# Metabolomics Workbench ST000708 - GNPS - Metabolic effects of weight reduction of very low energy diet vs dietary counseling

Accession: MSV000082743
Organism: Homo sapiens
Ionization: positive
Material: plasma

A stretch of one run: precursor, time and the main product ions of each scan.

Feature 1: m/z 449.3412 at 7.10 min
# Ion m/z,Abund
449.3386,100.0
59.0638,28.2
366.2076,5.7

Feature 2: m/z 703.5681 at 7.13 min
# Ion m/z,Abund
340.2920,100.0
339.2890,85.8
562.5278,69.6
313.2732,45.7
314.2766,43.0
364.2597,42.5
391.2770,35.7
365.2650,30.0
390.2737,29.3
462.2938,7.7
311.2611,6.6
280.2711,6.5
267.2917,6.4
312.2570,6.2
392.3002,6.0
279.2687,5.3
463.3057,5.3
685.5250,4.7
264.2699,4.5
265.2524,3.7
266.2794,3.6
393.3036,3.5
121.1011,3.4
561.5225,3.3
390.3203,3.0
438.2975,2.8
436.2882,2.8

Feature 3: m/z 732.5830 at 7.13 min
# Ion m/z,Abund
732.5845,100.0
591.5316,28.6
672.4808,24.5
184.0732,16.0
416.2445,10.8
672.5021,9.2
574.5237,8.3
654.4552,7.3
385.2604,6.2
387.2882,5.6
391.2104,3.1
416.2261,1.9
341.2942,1.2

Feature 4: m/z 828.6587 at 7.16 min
# Ion m/z,Abund
770.6053,100.0
184.0735,14.7
768.6025,7.6
741.5474,6.3
810.6744,5.0
687.5419,4.6
629.5519,3.4
769.4737,2.8
630.6232,2.4
629.5343,2.4
264.2634,2.4
361.2760,2.2
769.5298,2.1

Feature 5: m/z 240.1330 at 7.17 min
# Ion m/z,Abund
240.1334,100.0
127.0865,98.7
85.0408,60.1
198.1177,25.5
198.0901,14.9
127.1063,13.6
149.0193,9.2
177.0558,8.0
195.1211,6.3
164.0784,5.8
65.0547,4.9
103.0424,4.6
84.0833,4.2
65.0467,2.4

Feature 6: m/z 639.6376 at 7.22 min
# Ion m/z,Abund
639.6381,100.0
88.1134,33.0
534.5402,10.5
534.5099,6.1
264.2663,5.8
552.5373,2.9
538.5292,1.9
264.2834,0.9

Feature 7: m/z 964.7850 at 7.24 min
# Ion m/z,Abund
574.5189,100.0
964.7944,47.4
413.2709,6.2
413.2909,4.6
753.5937,2.1

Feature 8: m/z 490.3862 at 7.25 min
# Ion m/z,Abund
100.1124,100.0
149.0271,15.2
473.4045,12.0
83.0901,10.1
207.0963,7.9
55.0557,4.1

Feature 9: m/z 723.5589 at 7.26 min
# Ion m/z,Abund
582.5406,100.0
723.5593,65.3
580.5338,28.2
581.5407,14.2

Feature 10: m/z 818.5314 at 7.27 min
# Ion m/z,Abund
758.4968,100.0
759.5279,49.6
715.4467,15.8
445.2075,8.6
635.5373,8.4
760.5959,5.9
760.5700,3.8
677.5402,3.7
184.0767,3.3
633.6005,3.2
815.9899,2.9
633.5722,2.6
355.0759,2.6
730.5833,2.6
432.2151,2.1

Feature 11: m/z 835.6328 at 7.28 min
# Ion m/z,Abund
466.2669,100.0
652.5864,32.0
776.5871,25.6
776.5643,25.0
734.5519,22.0
611.5367,21.8
777.6055,17.2
775.5314,15.5
715.4473,10.9
734.5363,9.4
180.0417,9.3
225.0994,8.8
775.5847,8.8
184.0757,5.6
611.5862,5.6
775.4783,5.5
734.5118,4.9
466.3106,4.9
734.6142,4.1
792.4850,3.8
774.4860,3.8
415.3013,2.8
776.5161,2.5
775.4955,2.5
775.5498,2.1

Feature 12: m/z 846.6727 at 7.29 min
# Ion m/z,Abund
788.6139,100.0
184.0747,26.6
705.5529,3.8
787.5558,2.2

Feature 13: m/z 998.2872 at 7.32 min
# Ion m/z,Abund
998.2867,100.0
371.0988,17.8
429.0898,16.8
355.0689,15.6
503.1085,8.7
963.2320,6.6
963.2763,6.4
445.1189,6.0
281.0471,5.8
341.0194,4.5
519.1427,3.9
741.2025,3.8
445.1429,3.0
267.0003,2.4
223.0616,1.7
221.0843,1.5
429.1212,1.3
355.1031,0.9
963.1927,0.6
415.0460,0.6
147.0709,0.6
371.1429,0.5
207.0269,0.5

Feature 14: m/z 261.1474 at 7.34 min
# Ion m/z,Abund
98.9774,100.0
99.9808,60.6
159.0318,51.5
140.0013,47.6
141.0420,27.0
201.0055,25.8
201.0615,24.8
158.9978,22.9
226.1777,20.5
160.0464,17.2
160.0339,17.2
201.0495,12.9
141.0010,5.4

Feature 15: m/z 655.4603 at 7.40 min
# Ion m/z,Abund
655.4680,100.0
88.1135,3.0

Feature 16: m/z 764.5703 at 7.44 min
# Ion m/z,Abund
579.5348,100.0
184.0690,11.5
721.5404,9.9
617.1863,5.5
705.4691,4.9
665.5623,4.8
617.1746,4.6
721.5002,4.0
185.0774,3.2
387.2869,2.2
184.0936,2.0

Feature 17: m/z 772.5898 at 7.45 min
# Ion m/z,Abund
184.0728,100.0
631.5643,83.5
770.1645,3.1

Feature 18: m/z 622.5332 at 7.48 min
# Ion m/z,Abund
587.4969,100.0
622.5382,98.7
337.2751,62.6
325.2728,56.2
323.2532,14.2
339.2873,14.1
299.2605,13.0
605.4991,11.2
335.2586,9.7
251.2393,7.8
604.6075,6.0
605.3279,5.6
327.2849,5.3
493.2229,4.3
605.3127,4.0
604.5771,3.6
313.2709,3.5
605.5224,2.4
264.2803,2.4
587.5677,2.4
531.4735,2.3
605.5411,2.0

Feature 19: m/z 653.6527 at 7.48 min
# Ion m/z,Abund
653.6550,100.0
88.1131,36.4
548.5366,16.0
566.5490,6.0
264.2687,3.4
530.5200,1.2
530.5391,0.8

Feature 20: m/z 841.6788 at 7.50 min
# Ion m/z,Abund
754.5759,100.0
656.5676,43.8
392.2880,32.4
363.2848,30.0
781.5271,21.0
184.0739,17.3
808.4927,14.2
736.5709,6.8
784.3831,5.3
391.3304,3.7
808.5308,3.6
392.2576,3.3
613.5743,3.1

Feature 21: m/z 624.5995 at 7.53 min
# Ion m/z,Abund
624.6011,100.0
327.2581,61.7
589.5206,33.5
463.3770,17.0
547.4623,15.8
88.1137,11.4
607.3658,11.1
59.0628,10.8
548.5302,10.6
475.4066,9.8
263.2315,9.1
589.5002,8.2
264.2722,7.3
339.2852,6.2
607.5085,5.6
97.1008,4.4
381.3088,4.4
338.3123,4.1
326.2769,4.1
59.0748,3.9
209.1711,3.3
607.5311,2.8
537.3151,2.6
109.1011,2.4

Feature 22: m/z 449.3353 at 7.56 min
# Ion m/z,Abund
449.3379,100.0
59.0635,65.0
419.3117,5.9
350.3423,4.1

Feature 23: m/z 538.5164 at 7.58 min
# Ion m/z,Abund
282.2790,100.0
538.5129,89.8
300.2920,33.3
521.5252,6.6
254.2496,5.6
310.3126,3.4
272.2606,3.1
283.2650,3.0
416.0317,2.6
520.2828,2.1

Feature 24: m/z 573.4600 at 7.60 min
# Ion m/z,Abund
538.4874,100.0
59.0648,53.7
556.4267,18.5
314.2719,13.9
313.2743,13.9
314.2906,10.4
300.2706,10.2
538.5172,9.1

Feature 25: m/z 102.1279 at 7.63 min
# Ion m/z,Abund
102.1294,100.0
60.0479,83.5
60.0839,28.6
58.0686,4.2
74.0979,3.5

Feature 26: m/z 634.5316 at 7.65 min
# Ion m/z,Abund
634.5392,100.0
313.2761,50.1
599.4933,15.9
617.4216,5.9
269.2296,5.8
185.1258,3.2
269.2199,1.9

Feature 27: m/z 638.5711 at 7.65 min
# Ion m/z,Abund
638.5629,100.0
340.2871,30.3
621.5152,26.9
337.2640,23.1
603.5250,20.2
338.2788,19.7
339.2842,18.6
341.2987,11.1
311.2965,8.4
339.3039,4.4
338.2554,4.4
264.2678,3.9
621.5423,3.0
603.5648,2.9
95.0858,1.2

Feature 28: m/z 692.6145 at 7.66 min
# Ion m/z,Abund
692.6190,100.0
577.5113,39.9
607.3850,27.6
495.2702,27.5
100.1108,27.0
632.4562,26.2
551.3231,15.4
320.2123,10.4
577.5390,9.3
439.2162,8.1
663.4736,8.0
83.0864,2.8
356.2666,1.5

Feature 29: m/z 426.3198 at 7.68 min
# Ion m/z,Abund
426.3213,100.0
162.9459,20.1
417.3132,17.2
264.2632,10.8
222.0188,7.6
264.2770,6.6
417.3322,4.3
118.9214,2.3
102.1255,1.4
86.0923,0.6

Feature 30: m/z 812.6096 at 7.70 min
# Ion m/z,Abund
812.6132,100.0
753.5457,10.4
753.5976,9.7
629.5490,7.3
627.5374,7.2
752.5187,6.9
642.5162,5.7
810.0443,3.0
752.5677,2.9
341.3044,2.0
753.5012,1.4
699.2621,1.4
184.0689,1.1
